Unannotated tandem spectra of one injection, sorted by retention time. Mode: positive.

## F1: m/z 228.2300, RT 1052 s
mz,intensity
99.1174,44
110.9989,48
124.1269,44
137.0952,51
140.0934,89
156.1757,53
166.0856,49
168.1991,68
169.1254,99
170.0761,215
175.1809,270
182.2221,298
193.2413,614
199.1919,88
200.1330,104
210.1846,999
211.1659,816
212.2523,44

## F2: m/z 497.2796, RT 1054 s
mz,intensity
437.4563,34
441.2712,999
442.1294,28
461.2433,21
465.2371,31
478.4790,30
479.4430,139
480.4840,98

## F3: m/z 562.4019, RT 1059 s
mz,intensity
406.4442,79
432.4686,88
449.3743,95
450.4114,431
475.5256,106
487.2570,86
489.5796,88
499.4591,75
502.3217,117
503.2066,103
504.4527,132
506.3183,74
527.4547,244
530.4787,260
543.8620,227
544.5157,787
545.4402,999
553.8940,103

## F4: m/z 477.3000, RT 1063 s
mz,intensity
102.1277,999
109.1007,26
122.0544,46
123.1163,29
149.0593,45
195.1374,26
308.1131,35
309.1140,43
363.1728,23
364.1746,127
365.1770,160
389.3333,28
415.3859,21
421.2418,22
459.3450,30

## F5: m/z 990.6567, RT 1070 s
mz,intensity
255.2245,299
387.4052,21
719.5117,38
973.1328,108
973.7800,999

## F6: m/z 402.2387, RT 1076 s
mz,intensity
231.2587,34
300.2226,35
318.2235,999
319.0384,67
325.3310,69
330.3634,59
339.1515,38
344.2029,32
345.2672,78
346.2574,52
356.2461,51
357.3139,110
365.4287,63
366.3649,63
367.2946,74
383.4374,144
384.3460,361
385.2651,333

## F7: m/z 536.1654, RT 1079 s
mz,intensity
147.0654,28
149.0446,482
167.0552,159
184.0730,98
221.0838,98
223.0632,107
225.0423,31
239.0940,61
281.0508,583
299.0614,999
326.9650,36
341.0173,80
344.9756,207
355.0686,31
359.0281,160
415.0359,419
476.8679,23
503.1062,29

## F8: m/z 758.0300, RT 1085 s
mz,intensity
149.0447,395
167.0554,99
184.0729,104
221.0841,305
225.0422,223
239.0947,210
281.0508,518
285.0076,70
299.0614,999
340.0045,157
341.0179,235
344.9761,70
355.0695,450
359.0284,634
415.0363,616
429.0881,387
475.0031,70
503.1061,168

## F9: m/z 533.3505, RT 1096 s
mz,intensity
255.3051,77
360.2058,88
389.4593,108
421.1317,89
436.7846,146
457.5324,136
473.4220,83
474.7025,108
475.4649,145
477.3719,640
489.3649,164
497.4493,379
499.3286,139
501.4244,122
508.2365,68
514.7156,494
515.4727,999
516.5267,408

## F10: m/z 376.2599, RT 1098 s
mz,intensity
234.2384,53
292.2139,72
293.2437,349
302.2649,163
316.1024,75
320.2042,217
340.2707,97
341.2334,137
348.3812,53
358.3292,999
359.2426,384

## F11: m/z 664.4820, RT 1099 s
mz,intensity
184.1014,37
519.2348,34
551.6238,72
552.4969,176
562.4548,49
591.5714,35
604.7562,86
605.9122,213
606.5637,999
607.5299,72
608.4642,549
615.4415,66
629.5964,75
632.4629,99
646.3596,347
647.4890,515
653.6116,42
656.0793,44

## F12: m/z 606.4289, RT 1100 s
mz,intensity
265.2320,271
267.2640,102
292.2243,107
321.2941,99
381.3766,102
463.4247,96
466.4260,170
492.5391,287
493.4531,914
494.4545,292
546.3622,144
548.4232,134
571.3193,110
574.5506,94
587.7017,137
588.5709,739
589.4196,999
597.7983,198

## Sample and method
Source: Homo sapiens
MS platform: LTQ Orbitrap Velos
This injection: treatment: mock infection (control); method: lipidomics LC-MS/MS, HSST3 column, positive mode; time: 24 h; material: primary lung fibroblasts
Project: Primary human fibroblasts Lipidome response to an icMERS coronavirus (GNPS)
